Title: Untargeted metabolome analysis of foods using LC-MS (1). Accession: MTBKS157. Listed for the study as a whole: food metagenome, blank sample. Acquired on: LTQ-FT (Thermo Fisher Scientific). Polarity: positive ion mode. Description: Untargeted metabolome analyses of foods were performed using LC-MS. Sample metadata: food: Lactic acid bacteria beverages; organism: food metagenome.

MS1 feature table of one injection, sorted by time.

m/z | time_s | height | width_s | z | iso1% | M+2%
1120.620 | 3070 | 1.6e4 | 99 | - | - | -
1124.116 | 3070 | 1.3e4 | 43 | - | - | -
1012.793 | 3075 | 2.4e4 | 27 | - | - | -
1088.597 | 3075 | 1.8e4 | 22 | - | - | -
392.226 | 3075 | 4.8e3 | 26 | - | - | -
1045.561 | 3081 | 4.8e4 | 23 | - | - | -
740.346 | 3086 | 6.7e4 | 19 | 2 | 94 | -
920.178 | 3089 | 5.7e4 | 18 | 3 | 166 | -
384.214 | 3089 | 4.9e4 | 18 | - | - | -
1361.793 | 3089 | 4.0e4 | 18 | - | - | -
1030.774 | 3089 | 2.9e4 | 18 | - | - | -
922.828 | 3089 | 2.2e4 | 18 | - | - | -
959.684 | 3089 | 1.7e4 | 70 | - | - | -
932.471 | 3094 | 5.3e4 | 18 | 3 | 124 | -
927.487 | 3094 | 4.9e4 | 23 | - | - | -
853.804 | 3094 | 3.7e4 | 23 | 3 | 158 | -
750.200 | 3094 | 2.0e4 | 60 | - | - | -
517.348 | 3099 | 8.4e3 | 48 | - | - | -
989.560 | 3104 | 7.1e4 | 29 | 3 | 170 | -
887.970 | 3109 | 2.2e4 | 25 | - | - | -
967.409 | 3109 | 1.4e4 | 31 | - | - | -
562.070 | 3109 | 1.2e4 | 99 | - | - | -
791.948 | 3114 | 4.3e4 | 21 | - | - | -
778.775 | 3114 | 1.3e4 | 30 | - | - | -
841.118 | 3114 | 1.0e4 | 46 | - | - | -
785.408 | 3119 | 4.7e4 | 26 | 3 | 130 | -
1170.134 | 3119 | 3.8e4 | 25 | - | - | -
791.736 | 3119 | 3.4e4 | 21 | - | - | -
780.744 | 3119 | 2.6e4 | 21 | 3 | 127 | -
1059.806 | 3119 | 1.9e4 | 25 | - | - | -
1060.042 | 3119 | 1.8e4 | 41 | - | - | -
790.732 | 3124 | 8.4e4 | 26 | 3 | 110 | -
937.529 | 3124 | 5.5e4 | 21 | 3 | 173 | -
1186.596 | 3124 | 2.5e4 | 21 | - | - | -
1127.642 | 3124 | 1.7e4 | 36 | - | - | -
613.691 | 3124 | 8.2e3 | 36 | - | - | -
102.091 | 3124 | 7.5e3 | 129 | - | - | -
772.612 | 3124 | 6.1e3 | 21 | - | - | -
914.008 | 3129 | 5.0e4 | 45 | - | - | -
1363.285 | 3139 | 5.2e4 | 21 | - | - | -
893.000 | 3139 | 4.3e4 | 25 | 2 | 90 | -
1265.579 | 3139 | 1.8e4 | 21 | - | - | -
850.813 | 3154 | 3.7e4 | 20 | - | - | -
562.949 | 3154 | 2.6e4 | 100 | - | - | -
561.192 | 3154 | 2.3e4 | 182 | - | - | -
867.007 | 3154 | 2.2e4 | 20 | - | - | -
1120.593 | 3154 | 1.9e4 | 76 | - | - | -
673.219 | 3154 | 1.9e4 | 99 | - | - | -
612.643 | 3154 | 1.8e4 | 182 | - | - | -
677.018 | 3154 | 1.7e4 | 81 | - | - | -
748.635 | 3154 | 1.7e4 | 21 | - | - | -
520.712 | 3154 | 1.2e4 | 110 | - | - | -
518.833 | 3154 | 9.5e3 | 31 | - | - | -
580.312 | 3158 | 7.3e4 | 20 | 3 | 92 | -
877.446 | 3158 | 4.0e4 | 20 | - | - | -
1011.051 | 3158 | 3.3e4 | 30 | 2 | 104 | -
851.264 | 3158 | 3.3e4 | 15 | - | - | -
575.649 | 3158 | 3.3e4 | 15 | - | - | -
843.087 | 3158 | 2.9e4 | 66 | - | - | -
567.662 | 3158 | 2.3e4 | 15 | 3 | 90 | -
959.671 | 3158 | 2.3e4 | 101 | - | - | -
851.739 | 3158 | 1.8e4 | 20 | - | - | -
1122.362 | 3158 | 1.8e4 | 16 | - | - | -
560.755 | 3158 | 1.5e4 | 89 | - | - | -
520.463 | 3158 | 1.4e4 | 71 | - | - | -
852.208 | 3158 | 1.3e4 | 16 | - | - | -
1104.806 | 3158 | 1.0e4 | 62 | - | - | -
199.030 | 3158 | 6.6e3 | 46 | - | - | -
981.568 | 3158 | 6.5e3 | 49 | - | - | -
986.219 | 3161 | 8.1e4 | 21 | 3 | 157 | -
1114.104 | 3161 | 6.5e4 | 16 | 2 | 72 | -
1113.847 | 3161 | 5.4e4 | 21 | 2 | 140 | -
964.821 | 3161 | 2.7e4 | 143 | - | - | -
991.883 | 3161 | 1.6e4 | 27 | - | - | -
1010.797 | 3161 | 1.6e4 | 30 | 2 | 163 | -
980.218 | 3161 | 1.5e4 | 35 | 3 | 258 | -
615.789 | 3161 | 1.1e4 | 62 | - | - | -
949.767 | 3170 | 4.8e4 | 29 | - | - | -
949.515 | 3170 | 4.6e4 | 24 | 2 | 70 | -
1265.364 | 3170 | 3.0e4 | 19 | 3 | 173 | -
1102.104 | 3170 | 1.9e4 | 21 | 2 | 78 | -
909.162 | 3170 | 1.8e4 | 20 | - | - | -
766.775 | 3175 | 3.0e4 | 20 | 3 | 147 | -
896.969 | 3185 | 1.0e4 | 18 | - | - | -
1059.918 | 3190 | 5.1e4 | 18 | 1 | 38 | -
961.208 | 3190 | 1.8e4 | 29 | - | - | -
886.509 | 3194 | 5.7e4 | 34 | 2 | 108 | -
1109.611 | 3194 | 4.5e4 | 29 | - | - | -
1060.586 | 3194 | 3.5e4 | 24 | - | - | -
960.539 | 3194 | 2.0e4 | 34 | - | - | -
974.539 | 3198 | 2.8e4 | 29 | - | - | -
974.876 | 3198 | 1.8e4 | 45 | 3 | 94 | -
747.086 | 3203 | 1.3e4 | 92 | - | - | -
460.336 | 3203 | 9.1e3 | 50 | - | - | -
674.481 | 3203 | 8.7e3 | 54 | - | - | -
846.073 | 3203 | 8.4e3 | 67 | - | - | -
713.379 | 3209 | 8.9e4 | 16 | - | - | -
713.129 | 3209 | 8.0e4 | 16 | 2 | 56 | -
712.880 | 3209 | 6.2e4 | 16 | - | - | -
944.849 | 3209 | 5.1e4 | 16 | 3 | 162 | -
709.387 | 3209 | 4.9e4 | 21 | - | - | -
940.855 | 3209 | 3.6e4 | 22 | - | - | -
562.951 | 3209 | 1.8e4 | 69 | - | - | -
614.738 | 3209 | 1.7e4 | 22 | - | - | -
483.071 | 3209 | 1.1e4 | 45 | - | - | -
562.068 | 3209 | 8.7e3 | 49 | - | - | -
325.211 | 3209 | 6.3e3 | 44 | - | - | -
1124.107 | 3214 | 1.3e4 | 61 | - | - | -
297.118 | 3214 | 7.5e3 | 41 | - | - | -
1045.057 | 3224 | 1.2e4 | 31 | - | - | -
385.093 | 3224 | 7.9e3 | 47 | - | - | -
650.317 | 3230 | 4.6e4 | 22 | - | - | -
956.541 | 3236 | 2.1e4 | 22 | - | - | -
306.191 | 3236 | 3.5e3 | 52 | - | - | -
957.518 | 3241 | 2.1e4 | 43 | - | - | -
1276.347 | 3241 | 2.0e4 | 20 | - | - | -
520.464 | 3241 | 5.1e3 | 53 | - | - | -
520.335 | 3241 | 4.3e3 | 21 | - | - | -
199.029 | 3246 | 3.7e3 | 47 | - | - | -
332.207 | 3251 | 6.7e3 | 59 | - | - | -
793.966 | 3256 | 2.6e4 | 23 | 2 | 72 | -
1006.547 | 3256 | 1.8e4 | 17 | - | - | -
1122.353 | 3256 | 7.7e3 | 39 | - | - | -
519.210 | 3256 | 7.6e3 | 57 | - | - | -
279.108 | 3256 | 4.0e3 | 40 | - | - | -
1020.529 | 3260 | 2.4e4 | 21 | 2 | 132 | -
1063.843 | 3260 | 1.8e4 | 35 | - | - | -
966.120 | 3260 | 5.4e3 | 34 | - | - | -
1011.547 | 3263 | 2.1e4 | 26 | - | - | -
1011.300 | 3263 | 1.8e4 | 26 | - | - | -
1020.269 | 3263 | 1.6e4 | 17 | 2 | 187 | -
1016.783 | 3263 | 1.6e4 | 21 | - | - | -
1063.835 | 3263 | 1.5e4 | 26 | - | - | -
614.737 | 3263 | 1.1e4 | 149 | - | - | -
985.538 | 3265 | 7.6e4 | 21 | - | - | -
985.287 | 3265 | 6.1e4 | 26 | 2 | 103 | -
1313.396 | 3265 | 4.7e4 | 21 | - | - | -
1314.380 | 3265 | 3.0e4 | 27 | - | - | -
985.039 | 3265 | 2.4e4 | 21 | - | - | -
962.238 | 3265 | 1.6e4 | 120 | - | - | -
1016.531 | 3265 | 1.2e4 | 17 | - | - | -
673.218 | 3265 | 9.9e3 | 83 | - | - | -
1034.536 | 3265 | 8.4e3 | 10 | - | - | -
560.757 | 3265 | 6.3e3 | 76 | - | - | -
1325.720 | 3265 | 5.6e3 | 31 | - | - | -
1313.708 | 3270 | 6.5e4 | 19 | - | - | -
562.070 | 3270 | 7.2e3 | 103 | - | - | -
350.216 | 3272 | 5.7e3 | 37 | - | - | -
385.091 | 3272 | 5.6e3 | 39 | - | - | -
1241.004 | 3277 | 1.9e4 | 17 | - | - | -
392.284 | 3277 | 1.2e4 | 519 | - | - | -
970.537 | 3282 | 6.1e4 | 17 | 3 | 150 | -
931.009 | 3282 | 1.9e4 | 13 | - | - | -
931.254 | 3282 | 1.7e4 | 17 | - | - | -
562.949 | 3290 | 1.2e4 | 47 | - | - | -
276.180 | 3290 | 3.9e3 | 35 | - | - | -
600.310 | 3295 | 6.7e4 | 17 | 2 | 63 | -
1199.610 | 3295 | 6.1e4 | 17 | 1 | 80 | -
1002.799 | 3300 | 6.9e4 | 27 | 1 | 14 | -
1002.552 | 3300 | 5.9e4 | 26 | 2 | 89 | -
1002.302 | 3300 | 2.4e4 | 30 | - | - | -
102.091 | 3300 | 5.9e3 | 135 | - | - | -
841.129 | 3300 | 5.3e3 | 53 | - | - | -
1337.048 | 3304 | 4.4e4 | 23 | - | - | -
1336.406 | 3304 | 4.3e4 | 30 | - | - | -
1003.300 | 3304 | 3.6e4 | 27 | - | - | -
893.141 | 3304 | 3.4e4 | 16 | - | - | -
893.477 | 3304 | 2.1e4 | 25 | - | - | -
1308.048 | 3304 | 1.0e4 | 25 | - | - | -
750.202 | 3304 | 8.2e3 | 92 | - | - | -
1308.394 | 3304 | 8.0e3 | 22 | - | - | -
1003.543 | 3309 | 1.7e4 | 39 | - | - | -
959.668 | 3309 | 9.0e3 | 35 | - | - | -
364.231 | 3309 | 3.8e3 | 52 | - | - | -
932.413 | 3313 | 3.8e4 | 17 | - | - | -
927.459 | 3313 | 3.6e4 | 19 | 1 | 55 | -
677.015 | 3313 | 6.0e3 | 30 | - | - | -
1124.103 | 3317 | 7.4e3 | 60 | - | - | -
520.457 | 3317 | 4.1e3 | 22 | - | - | -
348.202 | 3317 | 3.1e3 | 25 | - | - | -
1348.903 | 3320 | 4.2e3 | 23 | - | - | -
518.836 | 3326 | 4.0e3 | 25 | - | - | -
355.231 | 3326 | 3.0e3 | 28 | - | - | -
967.414 | 3337 | 9.7e3 | 98 | - | - | -
350.216 | 3337 | 5.4e3 | 10 | - | - | -
610.566 | 3337 | 4.4e3 | 25 | - | - | -
517.715 | 3339 | 9.0e3 | 296 | - | - | -
519.209 | 3339 | 8.1e3 | 75 | - | - | -
360.238 | 3341 | 5.8e3 | 13 | - | - | -
348.202 | 3341 | 4.5e3 | 58 | - | - | -
832.439 | 3348 | 8.7e4 | 18 | 2 | 103 | -
840.953 | 3348 | 1.6e4 | 15 | 2 | 99 | -
472.255 | 3348 | 3.7e3 | 24 | - | - | -
362.251 | 3348 | 3.2e3 | 28 | - | - | -
306.190 | 3350 | 3.6e3 | 49 | - | - | -
307.102 | 3353 | 3.5e3 | 24 | - | - | -
385.093 | 3357 | 4.1e3 | 55 | - | - | -
224.011 | 3360 | 3.1e3 | 22 | - | - | -
362.220 | 3360 | 3.0e3 | 17 | - | - | -
394.243 | 3362 | 3.5e3 | 70 | - | - | -
359.259 | 3362 | 3.1e3 | 29 | - | - | -
1127.626 | 3364 | 4.7e3 | 15 | - | - | -
308.204 | 3364 | 3.1e3 | 17 | - | - | -
673.214 | 3366 | 7.0e3 | 25 | - | - | -
369.205 | 3366 | 3.6e3 | 19 | - | - | -
341.248 | 3366 | 3.6e3 | 28 | - | - | -
207.159 | 3368 | 3.9e3 | 108 | - | - | -
426.289 | 3370 | 3.7e3 | 55 | - | - | -
355.229 | 3370 | 3.4e3 | 12 | - | - | -
364.271 | 3370 | 3.3e3 | 23 | - | - | -
318.193 | 3370 | 2.9e3 | 12 | - | - | -
1120.596 | 3372 | 7.2e3 | 47 | - | - | -
304.212 | 3372 | 4.5e3 | 49 | - | - | -
334.223 | 3375 | 3.2e3 | 50 | - | - | -
410.238 | 3378 | 7.0e3 | 19 | - | - | -
390.249 | 3378 | 4.4e3 | 42 | - | - | -
397.268 | 3378 | 4.1e3 | 17 | - | - | -
279.158 | 3378 | 3.4e3 | 155 | - | - | -
376.285 | 3378 | 3.3e3 | 21 | - | - | -
276.181 | 3378 | 3.2e3 | 26 | - | - | -
643.331 | 3380 | 6.0e4 | 18 | 1 | 35 | -
665.314 | 3380 | 4.4e4 | 18 | 1 | 32 | -
360.253 | 3380 | 3.5e4 | 18 | - | - | -
319.226 | 3380 | 2.0e4 | 18 | - | - | -
681.288 | 3380 | 1.7e4 | 18 | - | - | -
481.278 | 3380 | 1.5e4 | 18 | - | - | -
342.242 | 3380 | 1.1e4 | 12 | - | - | -
390.155 | 3380 | 9.1e3 | 18 | - | - | -
301.216 | 3380 | 8.0e3 | 14 | - | - | -
696.245 | 3380 | 7.9e3 | 18 | - | - | -
520.711 | 3380 | 5.8e3 | 25 | - | - | -
613.687 | 3380 | 2.9e3 | 15 | - | - | -
167.070 | 3383 | 1.1e4 | 26 | - | - | -
1380.935 | 3383 | 6.3e3 | 19 | - | - | -
208.096 | 3383 | 5.0e3 | 23 | - | - | -
454.244 | 3383 | 4.9e3 | 40 | - | - | -
362.253 | 3383 | 4.1e3 | 25 | - | - | -
374.217 | 3383 | 3.8e3 | 52 | - | - | -
364.233 | 3383 | 3.7e3 | 49 | - | - | -
1010.563 | 3387 | 4.0e4 | 18 | 1 | 63 | -
505.786 | 3387 | 3.3e4 | 16 | 2 | 60 | -
562.949 | 3387 | 1.1e4 | 273 | - | - | -
843.091 | 3387 | 1.1e4 | 85 | - | - | -
320.206 | 3387 | 6.5e3 | 100 | - | - | -
369.209 | 3387 | 3.7e3 | 46 | - | - | -
359.262 | 3387 | 3.2e3 | 37 | - | - | -
1124.107 | 3390 | 8.0e3 | 30 | - | - | -
290.196 | 3390 | 6.9e3 | 91 | - | - | -
376.233 | 3393 | 7.4e3 | 103 | - | - | -
560.319 | 3393 | 7.1e3 | 104 | - | - | -
677.018 | 3393 | 6.5e3 | 116 | - | - | -
325.212 | 3393 | 5.5e3 | 60 | - | - | -
847.060 | 3393 | 4.4e3 | 28 | - | - | -
404.245 | 3393 | 3.1e3 | 41 | - | - | -
273.170 | 3396 | 4.1e3 | 51 | - | - | -
750.199 | 3398 | 8.0e3 | 66 | - | - | -
414.046 | 3411 | 4.9e3 | 23 | - | - | -
242.035 | 3413 | 7.5e3 | 28 | - | - | -
229.143 | 3413 | 3.8e3 | 15 | - | - | -
336.201 | 3416 | 3.7e3 | 65 | - | - | -
479.847 | 3419 | 4.1e3 | 17 | - | - | -
385.092 | 3421 | 4.9e3 | 70 | - | - | -
823.467 | 3424 | 5.0e3 | 12 | 2 | 128 | -
516.970 | 3426 | 8.0e3 | 144 | - | - | -
1124.112 | 3426 | 7.4e3 | 23 | - | - | -
404.240 | 3426 | 4.3e3 | 18 | - | - | -
360.149 | 3426 | 4.2e3 | 60 | - | - | -
967.405 | 3429 | 6.2e3 | 15 | - | - | -
520.712 | 3432 | 4.3e3 | 28 | - | - | -
387.222 | 3435 | 3.1e3 | 18 | - | - | -
458.275 | 3439 | 4.0e3 | 20 | - | - | -
518.461 | 3442 | 4.5e3 | 15 | - | - | -
961.209 | 3444 | 6.9e3 | 24 | 3 | 105 | -
953.192 | 3444 | 3.7e3 | 26 | - | - | -
952.526 | 3447 | 1.4e4 | 30 | - | - | -
952.861 | 3447 | 8.9e3 | 37 | - | - | -
748.638 | 3447 | 6.3e3 | 13 | - | - | -
396.258 | 3447 | 4.6e3 | 20 | - | - | -
374.217 | 3450 | 3.3e3 | 87 | - | - | -
472.257 | 3450 | 3.0e3 | 52 | - | - | -
952.198 | 3454 | 1.7e4 | 36 | - | - | -
950.844 | 3454 | 1.3e4 | 28 | 1 | 93 | -
406.245 | 3454 | 4.8e3 | 15 | - | - | -
1034.541 | 3456 | 4.7e3 | 16 | - | - | -
516.300 | 3456 | 4.0e3 | 15 | - | - | -
207.159 | 3456 | 3.4e3 | 43 | - | - | -
613.795 | 3460 | 1.1e4 | 43 | - | - | -
519.210 | 3460 | 1.0e4 | 172 | - | - | -
967.416 | 3460 | 8.7e3 | 30 | - | - | -
562.070 | 3460 | 8.6e3 | 20 | - | - | -
518.834 | 3462 | 4.5e3 | 34 | - | - | -
364.232 | 3462 | 3.7e3 | 60 | - | - | -
1035.061 | 3465 | 9.9e3 | 20 | - | - | -
376.285 | 3465 | 3.6e3 | 78 | - | - | -
1122.350 | 3472 | 4.8e3 | 34 | - | - | -
199.029 | 3472 | 3.1e3 | 20 | - | - | -
394.245 | 3474 | 3.6e3 | 37 | - | - | -
411.225 | 3476 | 3.1e3 | 17 | - | - | -
318.190 | 3479 | 7.3e3 | 76 | - | - | -
1120.609 | 3479 | 6.4e3 | 27 | - | - | -
332.206 | 3479 | 5.1e3 | 123 | - | - | -
360.149 | 3481 | 4.2e3 | 114 | - | - | -
613.801 | 3483 | 1.0e4 | 13 | - | - | -
614.737 | 3483 | 7.8e3 | 98 | - | - | -
747.086 | 3483 | 6.9e3 | 162 | - | - | -
563.834 | 3483 | 5.4e3 | 31 | - | - | -
334.222 | 3483 | 4.4e3 | 33 | - | - | -
967.419 | 3485 | 7.1e3 | 24 | - | - | -
561.193 | 3485 | 5.8e3 | 117 | - | - | -
1120.584 | 3487 | 6.0e3 | 28 | - | - | -
413.233 | 3487 | 3.5e3 | 71 | - | - | -
311.221 | 3491 | 3.9e3 | 24 | - | - | -
1380.987 | 3493 | 5.5e3 | 25 | - | - | -
346.221 | 3493 | 3.7e3 | 68 | - | - | -
369.207 | 3496 | 5.4e3 | 157 | - | - | -
359.260 | 3498 | 4.3e3 | 36 | - | - | -
261.097 | 3498 | 3.1e3 | 36 | - | - | -
1124.107 | 3500 | 5.5e3 | 42 | - | - | -
518.831 | 3500 | 3.4e3 | 25 | - | - | -
878.982 | 3503 | 5.6e3 | 12 | - | - | -
673.218 | 3508 | 6.0e3 | 44 | - | - | -
390.265 | 3508 | 5.2e3 | 43 | - | - | -
967.405 | 3510 | 7.8e3 | 25 | - | - | -
387.216 | 3512 | 3.0e3 | 37 | - | - | -
385.093 | 3513 | 3.4e3 | 37 | - | - | -
383.206 | 3513 | 3.3e3 | 53 | - | - | -
364.232 | 3516 | 4.5e3 | 50 | - | - | -
362.252 | 3516 | 4.0e3 | 53 | - | - | -
287.221 | 3523 | 4.5e3 | 95 | - | - | -
362.254 | 3523 | 3.8e3 | 67 | - | - | -
376.287 | 3523 | 3.1e3 | 40 | - | - | -
960.881 | 3529 | 1.4e4 | 22 | 3 | 178 | -
966.884 | 3529 | 8.6e3 | 24 | - | - | -
359.261 | 3529 | 5.0e3 | 22 | - | - | -
427.210 | 3529 | 4.5e3 | 36 | - | - | -
362.216 | 3529 | 3.8e3 | 52 | - | - | -
612.643 | 3534 | 6.9e3 | 56 | - | - | -
1124.098 | 3538 | 6.5e3 | 24 | - | - | -
1127.637 | 3538 | 5.9e3 | 51 | - | - | -
374.218 | 3538 | 4.0e3 | 86 | - | - | -
445.221 | 3538 | 3.1e3 | 89 | - | - | -
334.222 | 3540 | 3.1e3 | 46 | - | - | -
355.232 | 3542 | 4.1e3 | 35 | - | - | -
560.753 | 3542 | 3.5e3 | 32 | - | - | -
613.786 | 3544 | 1.0e4 | 49 | - | - | -
336.236 | 3544 | 3.4e3 | 19 | - | - | -
846.065 | 3546 | 4.8e3 | 10 | - | - | -
518.836 | 3546 | 4.6e3 | 78 | - | - | -
359.259 | 3546 | 3.9e3 | 28 | - | - | -
224.185 | 3548 | 3.0e3 | 41 | - | - | -
930.483 | 3557 | 1.6e4 | 20 | - | - | -
843.092 | 3557 | 1.1e4 | 84 | - | - | -
750.201 | 3557 | 8.5e3 | 139 | - | - | -
675.748 | 3557 | 6.5e3 | 80 | - | - | -
980.542 | 3557 | 5.6e3 | 18 | - | - | -
207.159 | 3557 | 3.9e3 | 23 | - | - | -
974.204 | 3562 | 2.7e4 | 19 | 3 | 157 | -
516.970 | 3562 | 7.2e3 | 41 | - | - | -
346.220 | 3562 | 3.3e3 | 41 | - | - | -
304.211 | 3562 | 3.2e3 | 61 | - | - | -
404.245 | 3566 | 5.8e3 | 43 | - | - | -
563.831 | 3566 | 5.7e3 | 107 | - | - | -
381.077 | 3570 | 3.0e3 | 38 | - | - | -
990.863 | 3577 | 6.5e3 | 20 | - | - | -
418.261 | 3577 | 3.7e3 | 32 | - | - | -
967.406 | 3581 | 7.4e3 | 29 | - | - | -
481.131 | 3581 | 5.3e3 | 18 | - | - | -
380.226 | 3581 | 3.3e3 | 52 | - | - | -
460.342 | 3587 | 4.1e3 | 30 | - | - | -
327.271 | 3587 | 3.4e3 | 76 | - | - | -
102.091 | 3589 | 3.0e3 | 70 | - | - | -
673.218 | 3590 | 5.9e3 | 119 | - | - | -
472.257 | 3590 | 4.1e3 | 95 | - | - | -
334.221 | 3593 | 4.1e3 | 23 | - | - | -
613.688 | 3593 | 4.0e3 | 42 | - | - | -
967.414 | 3595 | 6.3e3 | 23 | - | - | -
443.184 | 3595 | 3.3e3 | 14 | - | - | -
658.373 | 3598 | 1.4e4 | 18 | 2 | 82 | -
712.894 | 3598 | 7.0e3 | 12 | - | - | -
1124.114 | 3598 | 6.1e3 | 16 | - | - | -
364.233 | 3600 | 5.2e3 | 114 | - | - | -
404.285 | 3600 | 3.3e3 | 16 | - | - | -
612.644 | 3603 | 7.1e3 | 40 | - | - | -
380.231 | 3603 | 3.0e3 | 31 | - | - | -
461.195 | 3603 | 3.0e3 | 35 | - | - | -
207.159 | 3603 | 2.9e3 | 17 | - | - | -
613.770 | 3609 | 1.0e4 | 23 | - | - | -
404.247 | 3609 | 4.3e3 | 24 | - | - | -
376.286 | 3609 | 4.0e3 | 22 | - | - | -
962.239 | 3612 | 9.0e3 | 92 | - | - | -
614.736 | 3612 | 7.1e3 | 59 | - | - | -
306.191 | 3612 | 6.6e3 | 88 | - | - | -
304.212 | 3618 | 3.8e3 | 41 | - | - | -
287.220 | 3618 | 3.1e3 | 31 | - | - | -
389.235 | 3618 | 3.0e3 | 58 | - | - | -
964.821 | 3626 | 1.5e4 | 140 | - | - | -
839.162 | 3626 | 4.8e3 | 28 | - | - | -
334.224 | 3626 | 4.3e3 | 61 | - | - | -
346.221 | 3626 | 3.8e3 | 67 | - | - | -
946.529 | 3631 | 7.8e4 | 23 | 3 | 151 | -
